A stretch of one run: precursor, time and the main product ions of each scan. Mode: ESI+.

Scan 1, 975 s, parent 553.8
mz | norm. int.
--- | ---
341.3 | 5
355.2 | 7
365.2 | 5
369.3 | 11
377.3 | 5
383.3 | 9
397.2 | 5
405.2 | 5
411.3 | 7
417.3 | 5
447.3 | 11
461.4 | 5
483.3 | 10
499.4 | 11
517.3 | 75
518.4 | 8
535.4 | 100
536.4 | 11

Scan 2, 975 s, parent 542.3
mz | norm. int.
--- | ---
184.0 | 20
302.1 | 26
385.8 | 11
398.5 | 4
409.9 | 5
411.2 | 6
427.1 | 12
452.2 | 5
470.2 | 6
505.4 | 4
506.1 | 14
523.4 | 15
524.3 | 100

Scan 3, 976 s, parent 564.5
mz | norm. int.
--- | ---
308.1 | 14
380.2 | 52
381.2 | 6
492.3 | 100
493.2 | 24
546.2 | 15

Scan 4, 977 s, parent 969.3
mz | norm. int.
--- | ---
580.3 | 6
634.3 | 4
666.2 | 15
780.3 | 24
781.4 | 8
807.3 | 11
808.5 | 5
827.3 | 5
882.4 | 100
883.5 | 39
910.4 | 60
911.5 | 20

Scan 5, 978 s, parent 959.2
mz | norm. int.
--- | ---
389.0 | 15
654.2 | 15
655.3 | 34
656.2 | 33
692.5 | 15
757.4 | 15
787.9 | 17
789.9 | 21
812.5 | 42
816.6 | 16
826.5 | 20
831.1 | 35
845.5 | 19
873.7 | 32
914.3 | 27
930.6 | 23
940.4 | 100
941.4 | 30

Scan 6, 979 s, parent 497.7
mz | norm. int.
--- | ---
244.1 | 11
312.4 | 11
376.4 | 16
389.3 | 16
389.9 | 5
418.0 | 6
422.5 | 5
428.0 | 5
431.6 | 34
432.4 | 18
433.8 | 25
438.3 | 10
439.0 | 16
440.5 | 6
462.3 | 7
483.4 | 20
488.5 | 100
489.4 | 6

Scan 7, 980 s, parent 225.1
mz | norm. int.
--- | ---
126.8 | 17
150.9 | 5
165.1 | 6
169.1 | 7
179.1 | 6
180.9 | 9
183.0 | 5
189.1 | 18
197.0 | 7
207.0 | 100
207.8 | 8
210.3 | 6

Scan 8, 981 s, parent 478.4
mz | norm. int.
--- | ---
307.1 | 63
362.5 | 27
403.3 | 27
405.0 | 41
411.3 | 61
412.4 | 64
418.5 | 28
421.3 | 69
422.2 | 28
436.6 | 30
448.2 | 26
449.3 | 46
450.3 | 94
451.2 | 77
460.2 | 43
463.4 | 100
464.4 | 97
478.0 | 68

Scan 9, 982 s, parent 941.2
mz | norm. int.
--- | ---
491.3 | 6
524.6 | 7
568.4 | 10
582.3 | 5
635.4 | 7
644.1 | 7
653.5 | 5
658.3 | 9
675.4 | 9
771.5 | 12
785.2 | 24
810.5 | 30
814.1 | 15
827.3 | 9
828.3 | 22
842.3 | 10
913.2 | 10
923.6 | 100

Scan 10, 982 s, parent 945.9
mz | norm. int.
--- | ---
505.4 | 30
572.7 | 28
631.4 | 22
632.5 | 22
647.4 | 23
699.5 | 22
717.4 | 46
718.6 | 34
801.4 | 19
802.3 | 67
803.6 | 26
831.7 | 32
832.4 | 31
833.4 | 32
860.3 | 28
917.4 | 40
927.5 | 100
928.6 | 22

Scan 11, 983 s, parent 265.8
mz | norm. int.
--- | ---
195.2 | 4
206.5 | 5
207.1 | 53
209.9 | 100
224.2 | 31
225.1 | 8
248.1 | 5

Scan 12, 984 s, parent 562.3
mz | norm. int.
--- | ---
308.1 | 10
380.1 | 39
472.2 | 7
490.2 | 100
491.2 | 8
544.2 | 39

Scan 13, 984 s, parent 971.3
mz | norm. int.
--- | ---
781.5 | 9
782.5 | 14
808.4 | 6
809.3 | 16
882.6 | 7
883.6 | 23
884.4 | 100
885.3 | 8
911.9 | 27
912.5 | 56
913.6 | 12
952.5 | 7
953.5 | 7

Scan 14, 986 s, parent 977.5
mz | norm. int.
--- | ---
654.5 | 19
824.5 | 17
838.5 | 29
846.4 | 17
850.5 | 40
851.4 | 17
860.5 | 33
875.6 | 17
876.5 | 40
877.4 | 21
878.3 | 21
891.4 | 27
905.5 | 66
906.4 | 30
949.4 | 100
950.4 | 50
959.4 | 58
960.5 | 26

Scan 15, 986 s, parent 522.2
mz | norm. int.
--- | ---
193.0 | 50
207.1 | 6
288.0 | 7
289.2 | 29
290.1 | 82
302.1 | 9
316.0 | 8
317.1 | 28
317.9 | 100
430.2 | 8
430.9 | 10
432.1 | 75
450.4 | 11
503.1 | 7
504.0 | 17

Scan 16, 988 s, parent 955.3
mz | norm. int.
--- | ---
483.2 | 7
578.1 | 23
635.3 | 10
653.3 | 15
739.2 | 5
785.1 | 5
814.4 | 5
828.2 | 13
842.1 | 7
911.2 | 14
937.5 | 100

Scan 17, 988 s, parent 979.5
mz | norm. int.
--- | ---
762.3 | 13
825.5 | 16
839.4 | 29
851.4 | 39
860.4 | 13
861.4 | 20
876.6 | 14
877.5 | 28
878.4 | 18
879.4 | 18
892.4 | 23
906.3 | 61
907.4 | 19
934.5 | 14
950.4 | 100
951.4 | 29
960.4 | 55
961.4 | 17

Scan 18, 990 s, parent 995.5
mz | norm. int.
--- | ---
591.3 | 4
618.3 | 5
623.3 | 25
639.3 | 4
677.4 | 8
691.4 | 4
709.4 | 17
823.4 | 5
840.4 | 4
850.5 | 6
920.4 | 4
937.6 | 9
963.4 | 100
964.5 | 12
965.5 | 5
966.4 | 5
976.4 | 11
977.3 | 5

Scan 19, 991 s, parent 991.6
mz | norm. int.
--- | ---
607.4 | 18
654.4 | 24
838.5 | 58
848.4 | 20
859.4 | 20
860.4 | 46
861.4 | 24
864.4 | 39
890.4 | 28
892.4 | 22
905.4 | 93
906.4 | 52
921.4 | 27
947.6 | 18
963.4 | 100
964.5 | 57
973.4 | 76
974.4 | 39

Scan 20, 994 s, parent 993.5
mz | norm. int.
--- | ---
749.5 | 22
750.4 | 19
839.4 | 57
860.4 | 28
861.4 | 46
865.3 | 35
891.4 | 23
893.4 | 18
906.4 | 97
907.5 | 34
922.5 | 31
948.4 | 23
963.8 | 23
964.5 | 100
965.5 | 29
974.4 | 77
975.4 | 44
976.4 | 19

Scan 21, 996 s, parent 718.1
mz | norm. int.
--- | ---
335.3 | 15
375.9 | 11
421.9 | 12
505.3 | 15
522.3 | 11
565.7 | 22
604.8 | 11
645.0 | 11
646.6 | 12
649.6 | 12
653.2 | 24
658.2 | 20
674.3 | 25
685.1 | 59
698.5 | 41
699.4 | 100
700.4 | 54
701.4 | 12

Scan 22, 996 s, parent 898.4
mz | norm. int.
--- | ---
281.2 | 23
297.4 | 5
439.9 | 11
469.3 | 5
500.3 | 5
542.5 | 5
567.0 | 100
567.6 | 7
715.4 | 8
725.4 | 5
737.1 | 63
737.8 | 6
743.1 | 21
765.6 | 6
839.6 | 7
850.8 | 7
862.5 | 6
880.1 | 33

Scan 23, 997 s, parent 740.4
mz | norm. int.
--- | ---
608.3 | 35
609.3 | 9
626.3 | 100
627.4 | 20
640.3 | 13

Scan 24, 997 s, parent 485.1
mz | norm. int.
--- | ---
267.2 | 36
330.2 | 30
334.4 | 57
347.9 | 57
353.0 | 30
414.1 | 45
418.6 | 36
440.6 | 37
441.6 | 100
456.2 | 63
457.1 | 60
458.3 | 89
466.4 | 58
467.5 | 37
468.7 | 36
470.1 | 64
475.6 | 57
485.2 | 28

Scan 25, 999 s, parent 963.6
mz | norm. int.
--- | ---
593.4 | 39
649.5 | 25
663.3 | 51
664.4 | 26
735.4 | 47
749.4 | 24
810.5 | 25
832.4 | 24
836.3 | 56
849.5 | 30
850.5 | 21
877.4 | 61
878.5 | 32
893.4 | 28
935.4 | 100
936.4 | 54
945.3 | 90
946.4 | 46

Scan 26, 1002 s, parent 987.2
mz | norm. int.
--- | ---
591.3 | 23
630.3 | 38
668.4 | 29
725.9 | 23
745.8 | 22
754.1 | 24
771.3 | 42
816.1 | 30
819.3 | 32
834.3 | 49
846.2 | 29
854.7 | 24
873.3 | 33
901.0 | 65
901.8 | 34
942.5 | 21
958.5 | 26
959.5 | 100

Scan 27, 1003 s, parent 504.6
mz | norm. int.
--- | ---
165.9 | 5
244.2 | 6
373.4 | 7
383.6 | 20
390.4 | 16
424.7 | 7
427.9 | 9
429.9 | 6
433.5 | 7
438.7 | 75
439.4 | 27
440.6 | 9
447.4 | 8
461.3 | 6
469.2 | 8
490.4 | 23
495.4 | 100
496.4 | 6

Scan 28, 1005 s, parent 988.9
mz | norm. int.
--- | ---
391.6 | 8
635.4 | 8
663.5 | 10
669.1 | 10
722.8 | 17
781.2 | 7
815.0 | 7
828.3 | 16
830.7 | 11
858.6 | 31
873.4 | 7
885.4 | 10
903.6 | 36
919.6 | 9
945.5 | 100
961.2 | 17
961.8 | 11
970.0 | 9

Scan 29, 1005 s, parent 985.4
mz | norm. int.
--- | ---
495.0 | 20
609.4 | 12
640.3 | 20
665.3 | 78
683.2 | 41
753.4 | 76
798.2 | 12
814.2 | 18
857.6 | 15
872.1 | 48
872.9 | 17
936.7 | 21
956.3 | 87
957.5 | 21
965.4 | 12
966.5 | 52
967.5 | 100
968.2 | 21

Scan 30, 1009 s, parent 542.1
mz | norm. int.
--- | ---
299.2 | 27
302.0 | 13
307.2 | 28
380.2 | 19
388.4 | 16
409.4 | 20
410.2 | 100
411.1 | 14
413.4 | 30
435.2 | 17
436.4 | 23
440.2 | 13
444.4 | 15
450.1 | 37
459.4 | 13
512.4 | 25
523.3 | 35
524.4 | 18

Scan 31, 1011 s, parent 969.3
mz | norm. int.
--- | ---
497.2 | 6
501.1 | 4
592.2 | 20
649.4 | 8
667.2 | 13
753.1 | 5
828.3 | 5
842.1 | 12
856.2 | 7
925.2 | 16
951.4 | 100

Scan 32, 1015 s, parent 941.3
mz | norm. int.
--- | ---
275.1 | 21
410.3 | 20
451.3 | 22
497.2 | 81
524.1 | 23
536.7 | 31
554.5 | 19
567.9 | 22
649.3 | 25
666.3 | 34
667.1 | 100
692.3 | 18
771.2 | 29
787.6 | 35
826.6 | 23
827.6 | 64
895.8 | 37
923.4 | 63

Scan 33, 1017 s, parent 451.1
mz | norm. int.
--- | ---
151.2 | 6
207.1 | 38
214.3 | 10
222.1 | 10
263.0 | 6
264.0 | 7
267.2 | 19
296.2 | 7
320.2 | 89
324.3 | 5
325.9 | 13
338.2 | 100
353.1 | 9
419.1 | 6
423.3 | 23
433.3 | 7
434.4 | 7
442.7 | 6

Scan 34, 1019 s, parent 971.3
mz | norm. int.
--- | ---
592.1 | 11
593.1 | 17
668.2 | 7
754.2 | 5
843.3 | 12
926.3 | 12
952.4 | 100

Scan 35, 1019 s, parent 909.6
mz | norm. int.
--- | ---
453.2 | 23
536.2 | 38
606.6 | 46
650.3 | 21
656.4 | 88
720.6 | 44
775.6 | 30
777.0 | 28
781.2 | 26
822.3 | 75
823.2 | 78
841.1 | 99
841.9 | 58
850.4 | 25
851.7 | 100
864.5 | 41
880.6 | 27
890.3 | 89

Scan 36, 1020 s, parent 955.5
mz | norm. int.
--- | ---
320.5 | 34
321.2 | 47
482.1 | 55
537.1 | 35
539.3 | 27
553.5 | 32
577.3 | 32
699.4 | 32
709.3 | 47
801.4 | 67
811.6 | 28
824.6 | 66
828.2 | 27
840.6 | 39
841.4 | 80
842.4 | 42
910.7 | 31
937.4 | 100

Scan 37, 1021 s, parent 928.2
mz | norm. int.
--- | ---
280.9 | 36
282.2 | 38
497.2 | 37
498.3 | 49
499.1 | 56
649.4 | 25
650.1 | 45
651.5 | 83
666.8 | 54
668.2 | 100
669.4 | 85
803.6 | 42
827.5 | 40
828.2 | 43
829.4 | 68
830.5 | 61
882.3 | 23
883.6 | 22

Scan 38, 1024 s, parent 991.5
mz | norm. int.
--- | ---
654.4 | 24
749.4 | 19
782.3 | 20
838.5 | 48
839.5 | 21
848.4 | 20
859.6 | 30
860.5 | 41
861.5 | 18
864.3 | 40
890.4 | 32
905.4 | 100
906.6 | 38
921.4 | 33
963.5 | 91
964.5 | 42
973.5 | 61
974.4 | 29

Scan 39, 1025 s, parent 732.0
mz | norm. int.
--- | ---
392.3 | 35
393.4 | 14
413.0 | 12
511.0 | 16
529.7 | 14
542.2 | 13
551.4 | 19
588.3 | 35
590.9 | 29
604.7 | 16
606.4 | 82
607.7 | 13
617.7 | 15
618.5 | 100
619.3 | 44
713.3 | 84
714.3 | 35
715.5 | 28

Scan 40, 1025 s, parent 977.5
mz | norm. int.
--- | ---
560.3 | 13
596.4 | 43
606.3 | 13
640.3 | 12
663.3 | 100
679.4 | 23
721.5 | 12
731.2 | 17
749.0 | 14
749.6 | 95
824.4 | 18
846.4 | 13
850.4 | 18
863.6 | 20
878.4 | 14
891.4 | 28
949.5 | 39
959.5 | 49

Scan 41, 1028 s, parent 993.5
mz | norm. int.
--- | ---
655.4 | 19
750.4 | 15
783.5 | 15
838.4 | 20
839.5 | 53
860.4 | 25
861.4 | 45
865.5 | 32
891.5 | 25
893.4 | 19
906.4 | 100
907.4 | 31
922.4 | 31
948.5 | 15
964.4 | 100
965.5 | 30
974.5 | 74
975.4 | 16

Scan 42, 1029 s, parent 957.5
mz | norm. int.
--- | ---
659.1 | 6
682.3 | 5
785.8 | 4
786.4 | 7
825.4 | 20
828.6 | 9
829.4 | 15
842.3 | 5
843.2 | 22
937.9 | 4
938.5 | 100
939.5 | 21

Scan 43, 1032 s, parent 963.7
mz | norm. int.
--- | ---
810.4 | 54
811.4 | 29
820.4 | 42
831.4 | 28
832.4 | 100
833.4 | 34
850.5 | 32
851.5 | 29
864.5 | 30
877.4 | 90
878.4 | 71
893.4 | 52
906.4 | 62
907.5 | 45
935.4 | 90
936.5 | 64
945.5 | 91
946.6 | 37

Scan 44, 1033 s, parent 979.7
mz | norm. int.
--- | ---
663.4 | 39
664.4 | 76
680.5 | 19
732.4 | 17
749.6 | 34
750.4 | 100
751.5 | 29
825.5 | 21
847.4 | 21
864.6 | 22
880.4 | 18
892.4 | 58
893.5 | 19
908.5 | 16
950.5 | 80
951.5 | 28
960.4 | 95
961.5 | 22

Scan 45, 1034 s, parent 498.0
mz | norm. int.
--- | ---
281.1 | 19
340.5 | 13
348.3 | 15
374.3 | 5
383.4 | 100
384.3 | 10
396.0 | 4
420.7 | 7
422.6 | 4
426.7 | 5
431.7 | 38
432.5 | 14
440.4 | 17
454.1 | 4
462.4 | 7
479.4 | 5
483.4 | 5
488.4 | 55

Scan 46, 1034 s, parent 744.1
mz | norm. int.
--- | ---
451.3 | 11
479.4 | 18
551.6 | 9
573.2 | 35
612.3 | 26
614.9 | 8
616.3 | 10
627.1 | 7
629.2 | 14
630.2 | 26
631.3 | 9
632.4 | 11
665.8 | 7
707.5 | 10
711.4 | 10
715.2 | 12
725.3 | 100
726.4 | 24

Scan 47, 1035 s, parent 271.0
mz | norm. int.
--- | ---
95.0 | 6
100.0 | 33
122.9 | 6
131.8 | 11
135.1 | 6
145.9 | 100
149.2 | 12
158.9 | 8
161.1 | 8
186.1 | 6
211.1 | 11
213.5 | 6
215.1 | 16
225.2 | 7
229.1 | 6
241.7 | 8
251.3 | 5
253.1 | 22

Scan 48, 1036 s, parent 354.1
mz | norm. int.
--- | ---
146.1 | 16
170.0 | 15
216.2 | 35
251.7 | 7
271.9 | 9
281.0 | 26
293.6 | 15
294.7 | 47
297.5 | 24
299.3 | 11
304.6 | 6
328.0 | 31
335.4 | 68
338.8 | 66
339.5 | 17
354.1 | 100

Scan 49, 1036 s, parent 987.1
mz | norm. int.
--- | ---
399.7 | 9
425.3 | 8
498.2 | 13
613.2 | 7
665.5 | 13
666.3 | 27
685.6 | 19
719.2 | 18
758.2 | 13
827.8 | 13
841.8 | 16
854.9 | 9
871.3 | 14
901.4 | 11
915.0 | 9
954.6 | 15
968.5 | 100
969.2 | 20

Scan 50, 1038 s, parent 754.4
mz | norm. int.
--- | ---
622.4 | 29
623.3 | 6
640.3 | 100
641.3 | 23

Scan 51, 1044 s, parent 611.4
mz | norm. int.
--- | ---
537.4 | 27
538.3 | 29
539.3 | 6
551.3 | 5
565.3 | 24
566.5 | 9
567.4 | 100
568.3 | 25
579.2 | 5

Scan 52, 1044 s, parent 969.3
mz | norm. int.
--- | ---
281.1 | 10
497.1 | 19
501.2 | 9
536.5 | 7
554.3 | 7
582.3 | 7
592.2 | 24
649.4 | 22
667.1 | 41
753.1 | 8
799.4 | 10
828.3 | 12
838.5 | 30
842.1 | 11
856.3 | 21
924.8 | 8
925.4 | 12
951.3 | 100

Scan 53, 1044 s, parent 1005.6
mz | norm. int.
--- | ---
668.4 | 30
725.5 | 22
749.4 | 23
852.5 | 65
853.5 | 18
873.6 | 24
874.5 | 41
878.4 | 39
904.3 | 32
906.4 | 18
919.4 | 100
920.5 | 39
935.4 | 31
961.5 | 24
977.4 | 96
978.5 | 50
987.4 | 69
988.4 | 28

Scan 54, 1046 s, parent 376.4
mz | norm. int.
--- | ---
151.9 | 100
175.9 | 7
190.0 | 8
207.9 | 81
361.3 | 5
362.3 | 10
376.2 | 12

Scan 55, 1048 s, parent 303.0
mz | norm. int.
--- | ---
211.0 | 4
241.1 | 17
243.2 | 5
257.2 | 6
267.2 | 24
285.1 | 100
303.2 | 8

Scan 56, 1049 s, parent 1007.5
mz | norm. int.
--- | ---
669.4 | 20
750.5 | 14
852.4 | 15
853.5 | 54
863.4 | 16
874.4 | 30
875.4 | 35
879.4 | 29
905.5 | 24
919.6 | 18
920.4 | 85
921.4 | 26
936.4 | 25
962.5 | 24
978.5 | 100
979.5 | 30
988.4 | 71
989.4 | 19

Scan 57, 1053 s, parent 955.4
mz | norm. int.
--- | ---
281.0 | 5
374.0 | 5
451.3 | 5
505.1 | 9
554.2 | 5
582.2 | 5
649.4 | 14
658.1 | 7
667.2 | 28
681.3 | 6
688.9 | 4
785.0 | 21
824.3 | 22
828.2 | 28
841.8 | 10
842.5 | 10
880.1 | 5
937.5 | 100

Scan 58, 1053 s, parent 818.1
mz | norm. int.
--- | ---
465.5 | 11
489.0 | 19
496.3 | 11
551.4 | 18
590.9 | 17
596.3 | 14
623.6 | 14
657.1 | 17
687.6 | 15
693.1 | 12
697.2 | 44
706.2 | 14
717.1 | 12
736.7 | 12
757.1 | 100
758.0 | 18
799.3 | 30
800.3 | 54

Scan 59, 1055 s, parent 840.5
mz | norm. int.
--- | ---
594.3 | 4
694.4 | 100
695.4 | 13
740.3 | 33
741.5 | 4

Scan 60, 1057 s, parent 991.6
mz | norm. int.
--- | ---
654.4 | 29
749.4 | 35
838.4 | 54
839.5 | 22
848.4 | 23
859.5 | 25
860.4 | 53
864.4 | 41
890.5 | 28
892.4 | 23
905.4 | 100
906.4 | 39
921.4 | 32
947.4 | 18
963.4 | 91
964.5 | 43
973.5 | 67
974.6 | 25

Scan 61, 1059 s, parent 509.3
mz | norm. int.
--- | ---
181.1 | 12
233.2 | 11
276.2 | 100
277.2 | 36
302.1 | 36
303.4 | 12
308.3 | 12
392.3 | 11
409.7 | 12
412.6 | 11
430.8 | 12
436.1 | 52
437.1 | 11
438.1 | 11
446.2 | 11
481.5 | 17
490.5 | 22
508.9 | 11

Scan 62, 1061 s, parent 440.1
mz | norm. int.
--- | ---
268.0 | 18
319.7 | 15
325.9 | 16
330.4 | 12
340.1 | 62
370.3 | 14
379.8 | 12
383.2 | 18
384.4 | 14
408.3 | 23
412.3 | 27
413.3 | 16
421.4 | 43
422.3 | 65
423.7 | 37
426.0 | 13
438.0 | 31
440.0 | 100

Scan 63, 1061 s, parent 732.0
mz | norm. int.
--- | ---
277.2 | 10
309.4 | 10
400.2 | 8
511.8 | 100
535.3 | 8
577.1 | 8
578.9 | 9
600.1 | 19
601.2 | 13
618.8 | 10
642.5 | 9
653.3 | 11
658.8 | 10
671.9 | 8
699.4 | 31
702.6 | 11
713.2 | 12
714.1 | 12

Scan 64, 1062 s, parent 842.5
mz | norm. int.
--- | ---
694.6 | 27
695.4 | 100
696.4 | 24
740.4 | 6
741.4 | 36
742.4 | 8

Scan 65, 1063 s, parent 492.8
mz | norm. int.
--- | ---
346.2 | 7
364.1 | 8
381.2 | 9
388.1 | 10
407.2 | 36
408.3 | 100
409.3 | 5
418.0 | 10
420.2 | 6
421.5 | 47
430.4 | 14
434.3 | 7
435.5 | 9
456.4 | 12
462.3 | 4
474.2 | 23
483.3 | 6
492.8 | 5

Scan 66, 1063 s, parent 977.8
mz | norm. int.
--- | ---
596.4 | 11
607.4 | 53
663.4 | 38
679.4 | 13
689.4 | 18
749.4 | 37
766.5 | 17
824.5 | 14
846.5 | 12
850.3 | 100
851.4 | 20
878.3 | 9
891.4 | 33
892.4 | 10
949.4 | 40
950.5 | 15
959.4 | 27
960.4 | 12

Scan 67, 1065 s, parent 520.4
mz | norm. int.
--- | ---
280.1 | 22
316.0 | 5
352.1 | 100
353.2 | 9
380.2 | 10
430.1 | 5
448.2 | 58
449.2 | 9
502.2 | 43
503.2 | 7

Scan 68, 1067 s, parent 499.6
mz | norm. int.
--- | ---
310.1 | 32
326.3 | 36
344.3 | 25
367.0 | 24
386.1 | 32
433.6 | 32
438.7 | 27
439.3 | 62
454.6 | 22
462.7 | 22
467.4 | 70
470.9 | 20
472.6 | 36
481.2 | 96
482.1 | 100
484.3 | 42
485.2 | 29
499.3 | 50

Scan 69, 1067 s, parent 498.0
mz | norm. int.
--- | ---
183.9 | 100
185.1 | 19
244.2 | 13
312.1 | 13
325.1 | 10
383.5 | 29
389.4 | 17
390.3 | 10
427.4 | 12
431.1 | 10
431.8 | 11
433.9 | 49
440.5 | 16
465.3 | 11
479.3 | 79
480.4 | 15
488.4 | 17
489.0 | 9

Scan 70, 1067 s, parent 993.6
mz | norm. int.
--- | ---
663.4 | 17
664.4 | 33
749.6 | 22
750.5 | 43
839.4 | 37
860.4 | 20
861.4 | 34
865.4 | 28
878.5 | 15
891.4 | 20
893.4 | 17
906.3 | 92
907.4 | 27
922.4 | 21
964.4 | 100
965.5 | 34
974.5 | 81
975.4 | 24

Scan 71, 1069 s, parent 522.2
mz | norm. int.
--- | ---
184.0 | 8
282.0 | 20
354.1 | 100
355.2 | 4
450.1 | 41
504.3 | 28

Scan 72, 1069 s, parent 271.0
mz | norm. int.
--- | ---
137.1 | 25
143.2 | 27
147.0 | 44
150.9 | 24
160.9 | 64
162.8 | 24
173.1 | 41
187.2 | 52
201.0 | 94
202.9 | 22
211.3 | 33
213.3 | 49
215.2 | 99
229.1 | 44
238.9 | 30
243.1 | 36
253.4 | 67
256.1 | 100

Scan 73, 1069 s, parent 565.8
mz | norm. int.
--- | ---
244.0 | 8
251.0 | 33
316.1 | 10
396.1 | 14
397.1 | 33
398.2 | 30
409.2 | 8
462.2 | 20
491.1 | 100
492.3 | 15
493.3 | 70
494.3 | 76
505.3 | 8
509.1 | 11
529.1 | 11
537.3 | 7
547.2 | 88
548.4 | 39

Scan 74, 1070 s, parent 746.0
mz | norm. int.
--- | ---
391.2 | 13
496.4 | 56
497.6 | 24
536.5 | 10
570.2 | 25
574.2 | 23
594.7 | 18
595.4 | 84
597.3 | 10
614.2 | 12
643.0 | 10
685.4 | 12
713.5 | 11
714.2 | 15
718.6 | 17
727.2 | 100
728.3 | 59
729.3 | 10

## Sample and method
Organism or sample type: Okeania plumata
Instrument: LTQ Advantage Max spectrometer
Material: cyanobacteria
Method: LTQ Advantage Max
Dataset: Cyanobacteria, Okeania plumata
